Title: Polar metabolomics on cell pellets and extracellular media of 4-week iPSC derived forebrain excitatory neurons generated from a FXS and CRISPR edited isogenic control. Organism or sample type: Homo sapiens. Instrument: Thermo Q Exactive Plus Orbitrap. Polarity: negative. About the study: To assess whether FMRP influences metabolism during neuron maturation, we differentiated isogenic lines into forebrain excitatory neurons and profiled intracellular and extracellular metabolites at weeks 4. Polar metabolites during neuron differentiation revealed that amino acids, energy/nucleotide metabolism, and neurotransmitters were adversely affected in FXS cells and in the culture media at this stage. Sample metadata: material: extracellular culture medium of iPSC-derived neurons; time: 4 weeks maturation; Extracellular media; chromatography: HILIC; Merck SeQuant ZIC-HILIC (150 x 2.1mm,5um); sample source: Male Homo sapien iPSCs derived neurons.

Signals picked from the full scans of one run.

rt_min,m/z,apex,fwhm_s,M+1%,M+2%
0.11,228.100,1.7e5,4,-,-
0.11,229.121,1.3e5,4,-,-
0.11,322.143,1.0e5,4,-,-
0.16,106.043,2.9e5,7,-,-
0.16,156.041,1.9e5,9,-,-
0.16,93.019,1.3e5,13,-,-
0.16,178.025,1.2e5,6,-,-
0.16,77.013,1.1e5,6,-,-
0.16,71.013,1.1e5,9,-,-
0.18,134.046,5.7e5,12,-,-
0.18,106.048,4.8e5,19,-,-
0.18,109.051,1.8e5,9,-,-
0.18,101.982,1.5e5,13,-,-
0.18,174.050,1.5e5,10,-,-
0.18,131.009,1.5e5,10,-,-
0.18,156.031,1.2e5,10,-,-
0.18,145.015,1.1e5,7,-,-
0.18,219.052,1.1e5,6,-,-
0.18,229.109,1.1e5,7,-,-
0.18,231.064,9.6e4,4,-,-
0.23,106.036,2.6e5,14,-,-
0.23,214.092,1.5e5,14,-,-
0.23,143.082,1.1e5,10,-,-
0.23,225.053,1.1e5,4,-,-
0.25,173.065,1.9e5,7,-,-
0.25,198.042,1.6e5,10,-,-
0.25,126.055,1.5e5,22,-,-
0.25,107.031,1.5e5,6,-,-
0.25,106.075,1.4e5,17,-,-
0.25,129.031,1.3e5,13,-,-
0.25,154.025,1.2e5,6,-,-
0.25,142.061,1.2e5,10,-,-
0.25,122.043,1.1e5,7,-,-
0.25,251.069,1.0e5,4,-,-
0.25,261.111,9.4e4,6,-,-
0.25,244.103,8.8e4,4,-,-
0.25,265.096,8.6e4,4,-,-
0.25,268.121,8.5e4,4,-,-
0.28,164.071,1.8e5,32,-,-
0.28,135.044,1.6e5,14,-,-
0.28,143.070,1.1e5,10,-,-
0.32,112.014,1.5e5,9,-,-
0.32,100.984,1.3e5,9,-,-
0.35,91.039,1.3e5,9,-,-
0.35,185.154,1.2e5,13,-,-
0.35,140.034,9.0e4,9,-,-
0.37,171.102,1.5e5,10,-,-
0.37,102.055,1.2e5,10,-,-
0.37,103.039,1.1e5,13,-,-
0.37,77.013,9.1e4,6,-,-
0.42,267.112,8.5e4,4,-,-
0.44,175.025,2.5e5,33,-,-
0.44,220.084,2.4e5,28,-,-
0.44,160.087,2.2e5,33,-,-
0.44,226.085,2.2e5,6,-,-
0.44,209.068,1.7e5,12,-,-
0.44,166.025,1.7e5,36,-,-
0.44,245.079,1.6e5,29,-,-
0.44,93.019,1.5e5,17,-,-
0.44,297.111,1.5e5,4,-,-
0.44,235.084,1.5e5,9,-,-
0.44,204.077,1.5e5,6,-,-
0.44,283.132,1.5e5,13,-,-
0.44,178.081,1.4e5,10,-,-
0.44,228.053,1.4e5,7,-,-
0.44,162.041,1.4e5,6,-,-
0.44,236.094,1.4e5,10,-,-
0.44,228.100,1.3e5,4,-,-
0.44,223.083,1.1e5,4,-,-
0.44,262.085,1.1e5,4,-,-
0.44,286.106,1.1e5,4,-,-
0.44,247.095,1.1e5,4,-,-
0.44,215.010,1.0e5,12,-,-
0.44,234.063,1.0e5,6,-,-
0.44,306.111,9.8e4,4,-,-
0.44,237.099,9.2e4,4,-,-
0.44,254.069,9.2e4,4,-,-
0.47,186.042,2.8e5,29,-,-
0.47,207.052,1.8e5,9,-,-
0.47,145.015,1.4e5,10,-,-
0.47,169.061,1.3e5,19,-,-
0.47,148.087,1.2e5,13,-,-
0.49,106.043,3.4e5,10,-,-
0.49,101.982,2.5e5,12,-,-
0.49,96.019,2.4e5,35,-,-
0.49,129.030,2.0e5,26,-,-
0.49,156.041,1.8e5,16,-,-
0.49,221.068,1.5e5,32,-,-
0.49,188.065,1.5e5,13,-,-
0.49,136.040,1.5e5,6,-,-
0.49,151.025,1.5e5,9,-,-
0.49,84.021,1.1e5,9,-,-
0.52,106.036,3.6e5,12,-,-
0.52,133.065,1.6e5,32,-,-
0.52,208.063,1.5e5,14,-,-
0.52,143.070,1.2e5,6,-,-
0.52,194.093,1.0e5,6,-,-
0.54,121.028,3.7e5,27,-,-
0.54,324.122,9.6e4,4,-,-
0.56,134.046,4.8e5,38,-,-
